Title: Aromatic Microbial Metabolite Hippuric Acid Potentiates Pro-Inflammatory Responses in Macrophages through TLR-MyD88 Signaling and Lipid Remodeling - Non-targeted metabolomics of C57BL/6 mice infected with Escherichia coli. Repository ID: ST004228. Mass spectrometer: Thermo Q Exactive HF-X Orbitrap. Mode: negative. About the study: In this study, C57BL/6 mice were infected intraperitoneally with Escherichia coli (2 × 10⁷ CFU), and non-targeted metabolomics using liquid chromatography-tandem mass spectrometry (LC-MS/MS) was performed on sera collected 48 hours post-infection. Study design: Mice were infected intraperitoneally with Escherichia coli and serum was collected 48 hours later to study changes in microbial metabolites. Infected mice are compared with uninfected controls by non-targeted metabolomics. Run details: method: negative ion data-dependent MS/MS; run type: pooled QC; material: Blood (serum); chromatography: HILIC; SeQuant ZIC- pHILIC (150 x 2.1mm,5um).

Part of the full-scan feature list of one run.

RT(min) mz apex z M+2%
16.51 143.1077 1.5e6 - -
16.51 472.8089 6.4e5 - -
16.51 363.8601 6.3e5 - -
16.51 538.7808 4.3e5 - -
16.51 266.9139 3.4e5 - -
16.53 178.9341 4.0e6 - -
16.53 139.9755 2.2e6 - -
16.53 206.9115 1.1e6 - -
16.53 222.9240 4.5e5 - -
16.53 146.9659 3.4e5 - -
16.54 156.9461 5.9e6 - -
16.54 156.9520 8.9e5 - -
16.54 340.8590 5.2e5 - -
16.54 424.8294 4.3e5 - -
16.54 244.9318 4.3e5 - -
16.54 644.7460 3.2e5 - -
16.56 432.8162 1.4e6 1 14
16.56 205.9166 3.4e5 - -
16.57 182.9314 6.0e6 1 7
16.57 93.0346 2.7e6 - -
16.57 72.9697 2.4e6 - -
16.57 326.8518 2.3e6 1 13
16.57 138.0197 2.0e6 - -
16.57 366.8443 1.7e6 - -
16.57 200.9420 1.7e6 - -
16.57 274.8873 1.1e6 - -
16.57 101.0607 8.8e5 - -
16.58 84.0091 3.6e6 - -
16.58 260.8799 3.2e6 1 14
16.58 161.9575 7.2e5 - -
16.58 304.8698 4.3e5 - -
16.60 198.9054 1.4e6 - -
16.60 154.9155 1.1e6 - -
16.60 448.7903 7.6e5 - -
16.61 118.9576 1.1e6 - -
16.63 138.0197 2.1e6 - -
16.63 234.8947 1.1e6 - -
16.63 382.8184 7.1e5 - -
16.64 219.1756 3.0e6 - -
16.64 95.9857 2.8e6 - -
16.64 121.0295 1.1e6 - -
16.64 115.0764 9.8e5 - -
16.64 342.8256 9.7e5 - -
16.64 464.7642 4.1e5 - -
16.64 296.8951 4.1e5 - -
16.66 72.9697 3.3e6 - -
16.67 154.9155 1.7e6 - -
16.67 290.8613 5.4e5 - -
16.67 398.7922 4.1e5 - -
16.67 119.0016 3.3e5 - -
16.69 139.9756 4.4e6 - -
16.69 198.9054 2.3e6 - -
16.69 138.0197 2.1e6 - -
16.69 101.0608 9.8e5 - -
16.69 214.9109 4.8e5 - -
16.69 320.8437 4.6e5 - -
16.70 72.9697 3.6e6 - -
16.70 154.9155 1.8e6 - -
16.70 276.8538 1.3e6 - -
16.70 78.9591 1.3e6 - -
16.70 260.9058 7.0e5 - -
16.70 216.9160 3.6e5 - -
16.70 200.9035 3.2e5 - -
16.70 480.7383 3.1e5 - -
16.71 292.8279 4.2e5 - -
16.73 236.8613 2.9e6 1 20
16.74 358.7998 6.6e5 - -
16.74 312.8692 4.4e5 - -
16.76 78.9591 1.2e6 - -
16.76 250.8687 6.9e5 - -
16.77 101.0608 9.3e5 - -
16.82 93.0346 2.7e6 - -
16.83 94.9806 5.7e6 - -
16.83 87.0452 5.6e5 - -
16.83 174.9603 4.6e5 - -
16.85 116.9286 4.3e6 - -
16.85 78.9589 1.2e6 - -
16.85 143.1077 1.2e6 - -
16.86 86.9747 2.7e6 - -
16.88 94.9807 5.4e6 - -
16.88 78.9591 1.3e6 - -
16.92 116.9285 5.5e6 - -
16.92 100.9856 2.5e6 - -
16.92 194.9059 8.3e5 - -
16.92 87.0451 6.2e5 - -
16.92 174.9530 3.5e5 - -
16.92 174.9522 3.3e5 - -
16.94 94.9920 7.1e5 - -
16.95 116.9286 5.2e6 - -
16.95 448.8149 3.4e5 - -
16.98 138.0197 1.9e6 - -
17.00 100.9856 1.9e6 - -
17.00 115.0764 9.2e5 - -
17.00 117.9287 5.8e5 - -
17.01 143.1077 1.3e6 - -
17.01 101.0608 9.0e5 - -
17.01 410.8589 3.9e5 - -
17.01 432.8409 3.7e5 - -
17.03 94.9927 8.4e5 - -
17.04 219.1756 3.0e6 - -
